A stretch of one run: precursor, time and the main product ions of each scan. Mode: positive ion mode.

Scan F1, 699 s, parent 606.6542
{"peaks": [[606.6541, 100], [282.3120, 7], [267.2650, 6], [268.2705, 4], [323.3272, 4], [328.3599, 4], [352.3940, 4], [590.6521, 3], [354.3792, 3], [296.3355, 3], [300.3242, 3], [604.6448, 2], [298.3634, 2], [294.3047, 2], [340.3818, 2], [284.3395, 2], [297.3344, 2], [155.1500, 2], [299.3479, 2], [298.3091, 2], [329.3810, 2], [329.2787, 2], [473.1582, 2], [541.3117, 2], [281.2958, 2], [327.3341, 2], [352.3212, 2]]}

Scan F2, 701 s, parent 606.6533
{"peaks": [[606.6545, 100], [323.3282, 11], [328.3576, 8], [604.6736, 8], [267.2665, 7], [282.3184, 6], [296.3271, 4], [270.3162, 3], [284.3331, 3], [352.3763, 3], [586.6313, 3], [341.3971, 3], [352.4001, 3], [591.4778, 3], [590.6250, 2], [324.3090, 2], [123.0845, 2], [298.3479, 2], [591.6469, 2], [590.6665, 2], [141.1314, 2], [355.3233, 2], [603.4147, 2], [490.3801, 2], [603.3212, 2], [454.4942, 2], [604.6292, 2], [213.2449, 2], [538.5765, 2], [590.9356, 2], [340.3906, 2], [536.1013, 2], [588.5906, 2]]}

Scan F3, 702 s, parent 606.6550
{"peaks": [[606.6561, 100], [296.3301, 8], [323.3291, 7], [267.2633, 5], [604.6418, 5], [268.2748, 5], [352.3901, 4], [328.3603, 4], [284.3316, 4], [590.6460, 3], [370.3882, 3], [590.6119, 3], [340.3829, 3], [295.2843, 2], [270.3194, 2], [494.4671, 2], [357.3820, 2], [282.3192, 2], [97.1102, 2], [466.4178, 2], [393.4162, 2], [339.3492, 2], [285.3358, 2], [325.3397, 2], [353.3945, 2], [590.8145, 2], [301.3223, 2], [313.1284, 2]]}

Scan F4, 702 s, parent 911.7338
{"peaks": [[783.6123, 100], [784.6246, 35], [781.6011, 17], [911.7245, 15], [781.6392, 12], [528.3795, 10], [782.6066, 10], [527.3707, 10], [785.6105, 9], [709.4988, 7], [398.2366, 7], [181.0634, 6], [851.7534, 6], [687.4755, 6], [171.1202, 6], [780.6522, 6], [719.4329, 6], [599.3778, 6], [909.7081, 6], [265.2112, 6], [671.5294, 6], [535.4493, 5], [635.3129, 5], [182.0493, 5], [239.2427, 5], [514.3817, 5], [516.2919, 5], [684.4984, 5], [211.0301, 5], [493.2551, 5]]}

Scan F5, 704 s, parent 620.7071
{"peaks": [[620.7076, 100], [540.0080, 14], [477.9945, 7], [558.0114, 6], [618.6854, 6], [455.9850, 5], [393.9680, 5], [340.3976, 4], [296.3313, 3], [541.0035, 3], [331.9551, 3], [457.9814, 3], [290.9149, 3], [270.9758, 2], [338.3786, 2], [310.2954, 2], [312.3545, 2], [197.0694, 2], [617.5239, 2], [602.6276, 2], [198.2169, 2], [473.9280, 2], [313.3635, 2], [269.9486, 2], [285.3262, 2], [267.2678, 2], [475.9837, 2], [260.2774, 2], [287.9500, 2], [324.1784, 2], [535.9297, 2], [539.9238, 2], [191.9570, 2], [244.9255, 2], [415.9730, 2], [604.5926, 2]]}

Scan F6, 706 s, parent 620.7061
{"peaks": [[620.7069, 100], [540.0095, 18], [558.0126, 10], [618.6826, 8], [477.9882, 6], [300.3265, 4], [541.0287, 3], [415.9619, 3], [310.3116, 3], [312.3727, 3], [121.1128, 3], [393.9750, 3], [618.6216, 3], [289.9398, 2], [329.9501, 2], [331.9548, 2], [416.9606, 2], [455.9834, 2], [475.9861, 2], [396.9448, 2], [351.9529, 2], [204.9806, 2], [228.9169, 2], [617.4629, 2], [107.0924, 2], [291.7502, 2], [493.9966, 2], [300.2897, 2], [593.6569, 2], [298.2968, 2], [617.6784, 1], [457.9911, 1], [283.3186, 1], [285.3266, 1], [373.9252, 1], [552.5707, 1]]}

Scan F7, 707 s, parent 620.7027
{"peaks": [[620.7056, 100], [540.0026, 14], [477.9884, 8], [475.9911, 7], [393.9617, 6], [539.9643, 6], [558.0225, 5], [284.3325, 4], [395.9647, 4], [618.6624, 4], [331.9583, 3], [289.9479, 3], [268.3119, 3], [300.3327, 3], [353.9554, 3], [457.9940, 3], [248.9807, 2], [140.1410, 2], [604.6390, 2], [413.9797, 2], [117.9645, 2], [287.9508, 2], [415.9601, 2], [341.3905, 2], [618.6059, 2], [391.9742, 2], [279.2078, 2], [271.2465, 2], [179.0696, 2], [541.0005, 2], [116.9771, 2], [207.1402, 2], [433.9928, 2], [601.9863, 2], [310.3114, 2], [311.2968, 1]]}

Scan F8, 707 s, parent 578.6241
{"peaks": [[300.3274, 100], [576.6588, 75], [295.2984, 67], [324.3656, 47], [296.3260, 45], [352.3916, 40], [109.1056, 38], [270.3085, 38], [576.6164, 37], [284.3333, 36], [324.3279, 34], [323.3299, 33], [301.3265, 33], [325.3578, 25], [562.6371, 25], [560.5724, 25], [285.3404, 22], [313.3669, 21], [267.2692, 20], [328.3491, 19], [124.0825, 19], [327.3804, 18], [451.2318, 17], [576.5687, 17], [240.2351, 16], [541.2899, 16], [354.3766, 15]]}

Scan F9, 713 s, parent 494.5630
{"peaks": [[494.5638, 100], [300.3282, 7], [354.3687, 6], [324.3283, 5], [240.2688, 5], [342.3260, 4], [492.5464, 3], [326.3373, 3], [242.2827, 3], [478.5235, 3], [284.3337, 3], [183.1751, 3], [298.2749, 3], [338.3811, 3], [301.3347, 3], [440.4769, 3], [158.9932, 3], [296.3018, 3], [195.0307, 3], [153.0063, 2], [128.9866, 2], [176.9845, 2], [188.9970, 2], [325.8108, 2]]}

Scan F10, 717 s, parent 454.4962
{"peaks": [[300.3247, 100], [452.5189, 19], [301.3271, 18], [282.3120, 5], [302.3319, 2]]}

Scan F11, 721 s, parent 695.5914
{"peaks": [[287.1604, 100], [288.1630, 24], [130.0898, 19], [156.0682, 13], [128.0749, 13], [116.0750, 12], [241.1564, 10], [536.5167, 10], [522.5221, 9], [227.1425, 8], [691.7545, 7], [287.1281, 7], [158.0811, 6], [692.7928, 6], [132.1003, 5], [500.4042, 5], [546.4815, 5], [230.1666, 5], [213.1218, 5], [125.0725, 5], [295.1382, 5], [172.1278, 4], [235.1674, 4], [354.2877, 4], [691.8797, 4], [350.1645, 4], [174.0744, 4], [269.1658, 4]]}

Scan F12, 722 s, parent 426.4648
{"peaks": [[424.4844, 100], [338.3779, 61], [356.3882, 47], [272.2911, 25], [357.3887, 10], [300.3308, 9], [339.3867, 9], [340.3899, 8], [170.1941, 7], [254.2844, 7], [426.4609, 7], [273.2906, 7], [284.3304, 4], [228.2687, 4], [301.3317, 3], [310.3507, 3], [371.4062, 3], [282.3133, 3], [97.1054, 3], [100.1142, 3], [256.2975, 3], [284.3020, 2], [338.1622, 2], [297.3276, 2], [358.3871, 2], [212.2433, 2], [302.3374, 2], [181.0884, 2]]}

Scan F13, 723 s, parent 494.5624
{"peaks": [[494.5628, 100], [492.5199, 6], [300.3252, 5], [268.3052, 5], [186.1831, 5], [338.3748, 4], [342.3355, 4], [282.3159, 4], [256.3046, 3], [341.3904, 3], [381.8038, 3], [266.2897, 3], [206.0657, 3], [296.3406, 3], [337.3594, 2], [336.3521, 2], [226.0879, 2], [195.0994, 2], [356.3964, 2], [123.0490, 2], [309.3291, 2]]}

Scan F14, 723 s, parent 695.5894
{"peaks": [[287.1587, 100], [130.0897, 27], [241.1534, 22], [116.0753, 20], [156.0676, 17], [128.0757, 9], [537.5124, 8], [536.4849, 7], [288.1710, 7], [227.1440, 7], [96.0522, 7], [315.1765, 6], [137.1352, 6], [110.1004, 6], [341.3588, 5], [355.3784, 5], [213.1629, 5], [261.1410, 5], [213.1232, 5], [237.1299, 5], [310.0785, 5], [545.3660, 4], [157.0793, 4], [448.4851, 4], [282.3134, 4], [356.3711, 4], [324.3285, 4], [576.5124, 4]]}

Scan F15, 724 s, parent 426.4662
{"peaks": [[424.4860, 100], [356.3856, 50], [338.3759, 27], [272.2947, 22], [426.4694, 15], [339.3812, 15], [300.3322, 7], [273.2940, 7], [357.3916, 6], [268.3018, 6], [200.2365, 4], [340.3995, 4], [296.3309, 4], [198.2294, 4], [408.4502, 4], [95.0801, 3], [254.2811, 3], [172.2065, 3], [301.3276, 3], [257.2983, 3], [324.3586, 3], [300.0834, 3], [358.3907, 3], [302.3266, 2], [223.1227, 2], [189.0094, 2], [240.2693, 2], [424.2390, 2], [327.3493, 2]]}

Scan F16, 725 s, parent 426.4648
{"peaks": [[424.4846, 100], [338.3771, 63], [356.3884, 58], [426.4642, 21], [339.3824, 18], [272.2923, 18], [340.3849, 12], [357.3805, 7], [300.3298, 6], [284.3333, 5], [256.2988, 5], [184.2059, 4], [268.3091, 4], [226.2565, 4], [285.3337, 3], [358.3840, 3], [200.2398, 3], [172.9189, 3], [301.3317, 3], [382.4359, 3], [257.2963, 3], [328.3582, 3], [142.1589, 3], [352.3800, 3], [324.3486, 3], [174.2109, 3], [256.0895, 3], [267.3289, 3], [351.1870, 3], [228.2768, 2], [409.1190, 2], [187.2277, 2], [365.2342, 2], [298.2966, 2], [341.4035, 2], [131.0119, 2]]}

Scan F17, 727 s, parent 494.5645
{"peaks": [[494.5635, 100], [300.3231, 6], [284.3291, 4], [492.5455, 4], [282.3119, 3], [318.7888, 3], [270.3083, 3], [238.2531, 2], [316.8002, 2], [478.5340, 2], [242.2961, 2], [338.3637, 2], [342.3673, 2], [383.8080, 2], [297.1602, 2], [326.8297, 2], [491.2991, 2], [226.8820, 2], [411.1301, 2], [240.2702, 2], [340.3821, 2], [325.3655, 2], [337.7867, 2], [212.2407, 2], [342.3142, 2], [442.4644, 1], [354.3746, 1], [356.3755, 1]]}

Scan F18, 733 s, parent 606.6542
{"peaks": [[606.6544, 100], [352.3965, 6], [604.6785, 6], [284.3310, 5], [267.2740, 4], [323.3248, 4], [296.3259, 3], [268.2661, 3], [341.3634, 3], [378.0814, 2], [125.1356, 2], [202.1126, 2], [590.6553, 2], [591.6443, 2], [295.3094, 2], [354.2052, 2], [467.3791, 2], [203.1033, 2], [282.3304, 2], [211.0377, 2], [326.3690, 2], [590.6129, 2], [297.3013, 2], [447.1917, 2], [491.9863, 2], [463.1800, 2], [521.9426, 2], [543.2807, 2]]}

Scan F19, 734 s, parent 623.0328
{"peaks": [[623.0308, 100], [540.0052, 99], [620.7059, 35], [477.9890, 33], [475.9925, 33], [393.9691, 30], [558.0160, 25], [455.9870, 20], [415.9735, 18], [331.9555, 17], [289.9439, 16], [413.9781, 14], [351.9558, 14], [541.0042, 11], [274.9330, 9], [457.9835, 7], [620.6375, 7], [290.9238, 7], [478.9843, 6], [349.9627, 6], [395.9647, 6], [291.9427, 6], [287.9509, 5], [204.9729, 5], [329.9599, 5], [414.9715, 5], [125.9931, 4], [353.9563, 4], [604.6265, 4], [248.9852, 4], [352.9421, 4], [542.0075, 4], [371.9648, 4], [602.0280, 4], [394.9713, 4], [245.9380, 4]]}

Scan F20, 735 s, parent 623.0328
{"peaks": [[623.0367, 100], [540.0065, 95], [558.0161, 36], [477.9876, 36], [475.9959, 23], [393.9678, 21], [226.9489, 21], [620.7070, 21], [331.9517, 17], [413.9804, 16], [455.9885, 16], [158.9663, 13], [415.9790, 11], [457.9843, 10], [540.9999, 9], [289.9459, 9], [247.9347, 9], [353.9553, 8], [411.9787, 7], [351.9606, 7], [216.9247, 7], [309.9572, 7], [125.9972, 6], [476.9968, 6], [291.9397, 5], [391.9717, 5], [416.9656, 5], [269.9339, 4], [186.9708, 4], [395.9592, 4], [306.9405, 4], [373.9554, 4], [287.9402, 4], [329.9581, 4], [290.9290, 4], [125.9804, 4]]}

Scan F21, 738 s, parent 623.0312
{"peaks": [[540.0070, 100], [623.0340, 99], [477.9862, 50], [475.9915, 35], [558.0148, 34], [393.9684, 27], [413.9748, 22], [455.9829, 18], [415.9677, 16], [351.9597, 12], [541.0037, 11], [331.9565, 11], [289.9477, 10], [216.9225, 9], [226.9519, 9], [158.9690, 7], [291.9350, 7], [478.9833, 6], [125.9952, 5], [559.0243, 5], [395.9622, 5], [311.9528, 5], [373.9599, 5], [333.9557, 4], [247.9332, 4], [416.9679, 4], [411.9784, 4], [168.0027, 4], [457.9863, 4], [414.9638, 4]]}

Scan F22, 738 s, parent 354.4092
{"peaks": [[354.4080, 100], [230.1416, 29], [148.0905, 9], [149.0920, 5], [254.1387, 5], [124.0940, 4], [184.8910, 4], [308.9005, 3], [213.1196, 3], [184.0743, 2], [209.0658, 2], [352.4001, 2], [196.0902, 2], [255.1396, 2]]}

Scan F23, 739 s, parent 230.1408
{"peaks": [[230.1416, 100], [148.0903, 49], [149.0862, 29], [189.1151, 28], [124.0894, 27], [107.0659, 16], [172.0891, 7], [173.0891, 4], [228.1153, 3], [125.0953, 3], [213.1134, 3], [158.0996, 3], [131.0661, 3], [108.0668, 3], [123.0940, 2], [157.0773, 2], [169.0773, 2], [140.1102, 2], [149.0570, 2], [176.1178, 2], [190.1190, 2], [121.0820, 2], [135.0824, 2]]}

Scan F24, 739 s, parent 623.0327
{"peaks": [[540.0057, 100], [623.0312, 95], [477.9897, 46], [558.0153, 29], [475.9926, 22], [393.9681, 18], [455.9857, 15], [415.9688, 14], [541.0013, 11], [216.9239, 11], [289.9427, 10], [331.9532, 10], [413.9763, 9], [351.9592, 9], [226.9521, 8], [311.9453, 7], [287.9460, 6], [269.9370, 6], [478.9933, 6], [352.9482, 5], [373.9595, 5], [395.9601, 5], [457.9833, 5], [333.9448, 5], [329.9595, 4], [371.9674, 4], [274.9354, 3], [248.9771, 3]]}

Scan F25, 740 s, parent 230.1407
{"peaks": [[230.1399, 100], [124.0903, 37], [148.0897, 22], [107.0656, 19], [149.0850, 17], [189.1153, 13], [172.0912, 9], [190.1109, 6], [125.0948, 5], [213.1124, 4], [125.0769, 3], [150.0863, 3], [131.0677, 2], [123.1011, 2], [107.0929, 2], [133.0764, 2], [154.0830, 2], [173.1162, 2], [147.0865, 2], [155.9755, 2], [109.0710, 2]]}

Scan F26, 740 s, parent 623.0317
{"peaks": [[540.0054, 100], [623.0322, 81], [477.9891, 40], [558.0139, 26], [393.9700, 22], [455.9814, 21], [475.9934, 16], [415.9723, 15], [541.0060, 13], [331.9536, 11], [413.9760, 11], [351.9637, 10], [478.9946, 6], [329.9608, 6], [226.9518, 6], [289.9427, 5], [269.9329, 5], [287.9485, 5], [265.9433, 5], [125.9946, 5], [333.9442, 5], [373.9657, 5], [457.9857, 4], [353.9473, 4], [216.9247, 4], [349.9639, 4], [123.9995, 3], [247.9348, 3], [290.9247, 3]]}

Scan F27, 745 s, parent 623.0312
{"peaks": [[540.0068, 100], [623.0327, 99], [477.9887, 39], [558.0167, 32], [393.9711, 26], [475.9930, 24], [455.9874, 18], [415.9733, 17], [413.9770, 15], [331.9523, 13], [541.0098, 12], [457.9809, 9], [289.9440, 9], [351.9608, 8], [353.9533, 7], [269.9372, 6], [373.9646, 6], [559.0199, 6], [291.9391, 6], [478.9878, 6], [311.9481, 5], [395.9647, 5], [329.9588, 5], [494.0018, 5], [290.9244, 4], [247.9336, 4], [287.9491, 4], [416.9581, 4], [333.9489, 4], [349.9637, 4]]}

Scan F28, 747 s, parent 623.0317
{"peaks": [[540.0055, 100], [623.0322, 97], [477.9890, 41], [558.0165, 33], [393.9676, 21], [475.9928, 20], [455.9880, 19], [415.9709, 16], [541.0107, 13], [413.9760, 12], [331.9530, 10], [351.9607, 9], [289.9424, 7], [478.9890, 6], [457.9794, 6], [287.9463, 5], [373.9620, 4], [333.9504, 4], [411.9821, 4], [269.9345, 4], [290.9267, 4], [329.9555, 4], [125.9938, 4], [559.0166, 4]]}

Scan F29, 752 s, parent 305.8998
{"peaks": [[226.8938, 100], [224.8978, 25], [254.8890, 19], [208.8861, 17], [225.9100, 14], [282.8799, 14], [214.8960, 13], [253.8856, 13], [172.8680, 12], [244.9134, 12], [255.8860, 10], [264.8719, 10], [188.8820, 10], [252.8915, 9], [198.8943, 9], [231.8956, 9], [222.8479, 9], [132.9802, 8], [182.8857, 8], [249.9181, 8], [235.8995, 8], [215.9093, 8], [135.9714, 7], [217.8808, 7], [239.9019, 7], [195.1162, 7], [295.8858, 6], [239.9224, 6], [190.8783, 6], [214.9478, 6], [260.9658, 6], [267.9190, 6], [149.9421, 6], [156.8698, 6], [149.9902, 6], [223.8971, 6]]}

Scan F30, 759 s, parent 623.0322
{"peaks": [[540.0056, 100], [623.0321, 99], [477.9884, 42], [558.0163, 32], [393.9703, 24], [475.9923, 22], [455.9864, 20], [413.9757, 14], [415.9727, 13], [541.0087, 13], [331.9538, 12], [351.9588, 9], [457.9832, 8], [289.9429, 6], [395.9657, 5], [353.9562, 5], [329.9566, 5], [125.9956, 4], [373.9628, 4], [559.0203, 4], [290.9266, 4], [333.9500, 4], [291.9393, 4], [478.9854, 4], [269.9371, 4]]}

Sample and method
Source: Trachymyrmex septentrionalis fungus garden with Trichoderma
MS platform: impact
Material: fungus garden
Extract: dichloromethane-methanol 2:1
Treatment: Trichoderma sp. JKS1879
Title: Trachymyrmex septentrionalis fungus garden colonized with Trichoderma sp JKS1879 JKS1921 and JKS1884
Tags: Fungus garden, Trichoderma
